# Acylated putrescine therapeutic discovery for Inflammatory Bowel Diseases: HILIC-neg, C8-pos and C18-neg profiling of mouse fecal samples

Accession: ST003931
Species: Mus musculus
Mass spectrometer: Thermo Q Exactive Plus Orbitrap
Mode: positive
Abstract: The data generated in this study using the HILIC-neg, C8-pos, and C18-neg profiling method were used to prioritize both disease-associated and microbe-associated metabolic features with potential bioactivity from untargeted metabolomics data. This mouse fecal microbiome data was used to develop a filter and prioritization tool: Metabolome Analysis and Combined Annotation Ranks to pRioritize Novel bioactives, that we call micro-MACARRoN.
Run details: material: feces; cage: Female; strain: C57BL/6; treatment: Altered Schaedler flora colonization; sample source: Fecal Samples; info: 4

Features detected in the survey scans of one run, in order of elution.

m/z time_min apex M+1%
890.818 12.23 3.5e5 69
950.765 12.25 2.0e5 -
942.849 12.25 3.8e5 70
949.760 12.26 2.9e5 -
852.697 12.30 2.0e5 -
853.704 12.31 8.1e5 58
831.723 12.31 9.5e5 59
431.352 12.31 5.6e5 31
899.747 12.31 2.3e5 58
842.775 12.31 2.1e5 69
847.731 12.31 1.9e5 -
954.849 12.32 2.5e5 66
892.833 12.32 2.2e5 75
710.681 12.38 1.0e6 53
679.639 12.38 5.7e5 52
717.595 12.38 5.2e5 52
327.008 12.38 2.9e5 -
281.247 12.38 2.5e5 23
914.704 12.38 2.2e5 -
263.237 12.38 2.1e5 -
399.399 12.39 7.2e5 36
675.605 12.40 1.0e6 46
911.796 12.40 5.4e5 -
670.650 12.40 4.9e5 50
424.402 12.40 2.9e5 -
926.766 12.40 1.9e5 50
918.849 12.42 4.7e5 69
925.763 12.42 3.9e5 -
423.399 12.45 8.5e5 -
727.637 12.45 2.4e5 -
722.681 12.46 2.0e5 58
257.267 12.48 5.1e5 -
684.667 12.49 2.2e5 47
944.865 12.50 2.0e5 -
689.622 12.51 2.9e5 -
951.779 12.51 2.1e5 58
945.869 12.51 1.8e5 26
886.792 12.57 1.9e5 -
880.833 12.58 4.7e5 58
885.789 12.60 2.6e5 -
956.865 12.62 6.0e5 63
961.821 12.62 4.3e5 61
677.621 12.62 2.1e5 51
921.863 12.64 2.9e5 -
920.860 12.66 4.3e5 -
925.815 12.66 2.7e5 67
449.154 12.68 5.4e5 -
906.849 12.68 4.9e5 73
911.805 12.68 3.4e5 59
703.637 12.72 7.3e5 47
381.298 12.72 3.0e5 30
296.921 12.72 3.0e5 -
698.682 12.72 4.1e5 45
399.399 12.72 2.9e5 25
937.820 12.78 5.4e5 -
932.865 12.80 7.1e5 68
938.823 12.80 3.1e5 40
922.875 12.80 4.9e5 74
927.830 12.80 3.3e5 81
353.266 12.82 4.0e5 -
409.312 12.86 2.0e5 -
958.881 12.89 3.5e5 73
963.836 12.91 2.3e5 70
908.865 12.98 2.0e5 -
989.852 13.02 2.6e5 69
984.896 13.03 3.3e5 75
297.223 13.08 2.5e5 -
417.369 13.09 4.8e5 -
573.407 13.11 1.9e5 -
408.309 13.11 7.1e5 -
306.277 13.11 6.7e5 -
694.744 13.12 2.1e5 53
226.951 13.12 1.8e5 -
315.337 13.19 2.4e5 -
960.897 13.21 3.3e5 72
965.851 13.21 2.5e5 82
238.067 13.27 6.0e5 -
298.199 13.27 1.9e5 -
280.188 13.28 3.1e5 -
376.297 13.29 2.7e5 -
442.922 13.31 2.7e5 -
986.912 13.33 2.0e5 77
278.246 13.34 4.1e5 -
252.046 13.34 2.9e5 -
989.926 13.36 4.4e5 44
993.877 13.36 4.2e5 73
988.922 13.38 5.3e5 -
220.934 13.38 7.6e5 -
243.215 13.39 8.7e5 -
329.005 13.42 2.7e5 -
412.863 13.43 3.4e5 -
258.944 13.46 2.7e5 -
486.868 13.46 1.9e5 -
480.851 13.46 2.6e5 -
246.944 13.47 5.1e5 -
330.068 13.47 2.7e5 -
244.263 13.47 2.4e5 -
394.919 13.51 2.1e5 -
409.383 13.52 2.4e5 -
990.938 13.53 7.3e5 71
370.388 13.53 4.9e5 -
996.896 13.53 3.9e5 39
356.910 13.53 2.1e5 -
245.132 13.54 1.9e5 -
434.017 13.54 1.8e5 -
237.010 13.54 1.8e5 -
995.893 13.55 5.1e5 -
288.922 13.57 1.0e6 -
350.892 13.57 7.9e5 -
316.053 13.60 2.3e5 -
270.243 13.61 2.4e5 -
722.775 13.62 2.3e5 45
504.893 13.64 2.2e5 -
366.030 13.64 3.4e5 -
418.880 13.66 5.0e5 -
232.928 13.67 2.5e5 -
298.042 13.68 7.5e5 -
344.876 13.70 4.1e5 -
264.961 13.71 2.9e5 -
326.931 13.71 3.8e5 -
294.920 13.74 2.4e5 -
332.948 13.75 2.9e5 -
222.995 13.83 5.2e5 -
409.383 14.14 2.6e5 33
266.173 14.15 4.0e5 -
1061.939 14.28 2.1e5 -
1056.984 14.29 7.7e5 83
344.875 14.40 2.3e5 -
282.905 14.41 4.6e5 -
228.933 14.41 4.3e5 -
350.892 14.41 2.1e5 -
296.921 14.41 2.7e5 -
